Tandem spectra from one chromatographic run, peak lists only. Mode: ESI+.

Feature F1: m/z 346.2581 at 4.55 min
97.0664 (723) | 109.1018 (713) | 113.0977 (707) | 155.1058 (513) | 173.1176 (939) | 185.1196 (621) | 187.1072 (616) | 211.1371 (599) | 229.1492 (659) | 277.2175 (519) | 293.2103 (999) | 311.2253 (589) | 330.2328 (616) | 344.2586 (599)

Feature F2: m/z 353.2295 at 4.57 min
109.1033 (81) | 148.0785 (90) | 153.1280 (97) | 162.0988 (110) | 165.1040 (88) | 177.1603 (85) | 187.1003 (150) | 205.1242 (83) | 259.9966 (87) | 320.2223 (85) | 337.1943 (92) | 343.2047 (87) | 351.2152 (235) | 353.2287 (999)

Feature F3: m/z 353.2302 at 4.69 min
83.0513 (150) | 99.0455 (241) | 167.1083 (191) | 179.1476 (124) | 193.1229 (205) | 229.1638 (122) | 279.1617 (144) | 285.1216 (124) | 309.0769 (125) | 335.2711 (124) | 335.9339 (132) | 351.2247 (127) | 351.6860 (125) | 353.2282 (999)

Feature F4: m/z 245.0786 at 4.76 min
95.0493 (209) | 105.0320 (151) | 117.0383 (188) | 159.0560 (164) | 165.1246 (191) | 171.1117 (185) | 189.1177 (180) | 190.9660 (164) | 192.1463 (143) | 192.7861 (164) | 202.1572 (156) | 222.1735 (217) | 226.1214 (201) | 245.0766 (999)

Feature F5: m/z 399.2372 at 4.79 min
89.1090 (487) | 109.0995 (700) | 137.0954 (566) | 157.0867 (536) | 160.9872 (469) | 177.1261 (439) | 209.1189 (749) | 240.1774 (445) | 293.1731 (560) | 347.1942 (700) | 363.2447 (767) | 397.2490 (743) | 397.2827 (493) | 399.2336 (999)

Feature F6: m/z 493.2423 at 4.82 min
95.0501 (40) | 99.8913 (30) | 108.0770 (29) | 125.0604 (28) | 127.0747 (34) | 249.1102 (73) | 269.1345 (56) | 271.0970 (31) | 397.2794 (28) | 455.2428 (37) | 475.3168 (30) | 477.2984 (32) | 491.2912 (65) | 493.2419 (999)

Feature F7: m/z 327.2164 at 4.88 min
93.0677 (392) | 118.0813 (480) | 155.1071 (563) | 171.1427 (396) | 269.1370 (449) | 273.1844 (999) | 291.1986 (735) | 293.2221 (515) | 308.1870 (471) | 309.2054 (449) | 310.2090 (489) | 311.1804 (511) | 311.2155 (550) | 325.1990 (533)

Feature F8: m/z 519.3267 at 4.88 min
123.0836 (116) | 177.1125 (110) | 213.1149 (116) | 309.2010 (200) | 326.7323 (122) | 363.2169 (116) | 374.2281 (143) | 447.2844 (190) | 467.3045 (119) | 501.2817 (149) | 501.3260 (127) | 503.3282 (177) | 517.2961 (375) | 519.3274 (999)

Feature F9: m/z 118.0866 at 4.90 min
75.0458 (306) | 111.0858 (73) | 112.9794 (59) | 118.0880 (999)

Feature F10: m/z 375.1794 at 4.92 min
111.0439 (155) | 112.0891 (146) | 123.1194 (159) | 149.1326 (141) | 165.0989 (150) | 175.0920 (163) | 188.0681 (213) | 193.1311 (215) | 246.1752 (141) | 277.2134 (152) | 278.1396 (152) | 290.0634 (146) | 346.7861 (155) | 375.1820 (999)

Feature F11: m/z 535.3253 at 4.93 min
104.1049 (183) | 184.0722 (216) | 185.0811 (176) | 241.1578 (179) | 249.1480 (199) | 275.1784 (176) | 359.2409 (173) | 361.1956 (179) | 387.2371 (305) | 467.3049 (176) | 516.3293 (239) | 518.3082 (229) | 533.3057 (350) | 535.3237 (999)

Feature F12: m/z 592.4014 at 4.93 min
149.1277 (231) | 153.0889 (318) | 227.1295 (999) | 245.1397 (873) | 265.1372 (217) | 269.1767 (241) | 277.2142 (278) | 337.1064 (332) | 399.2357 (399) | 439.2687 (547) | 539.3502 (247) | 555.3459 (263) | 573.3632 (300) | 589.3223 (221)

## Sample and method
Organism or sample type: Homo sapiens
Acquired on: maXis
Study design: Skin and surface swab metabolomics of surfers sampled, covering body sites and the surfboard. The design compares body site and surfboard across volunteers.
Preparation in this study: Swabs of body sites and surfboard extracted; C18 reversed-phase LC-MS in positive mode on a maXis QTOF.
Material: skin swab: Ear
Method: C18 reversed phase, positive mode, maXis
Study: Surferbiome Ireland
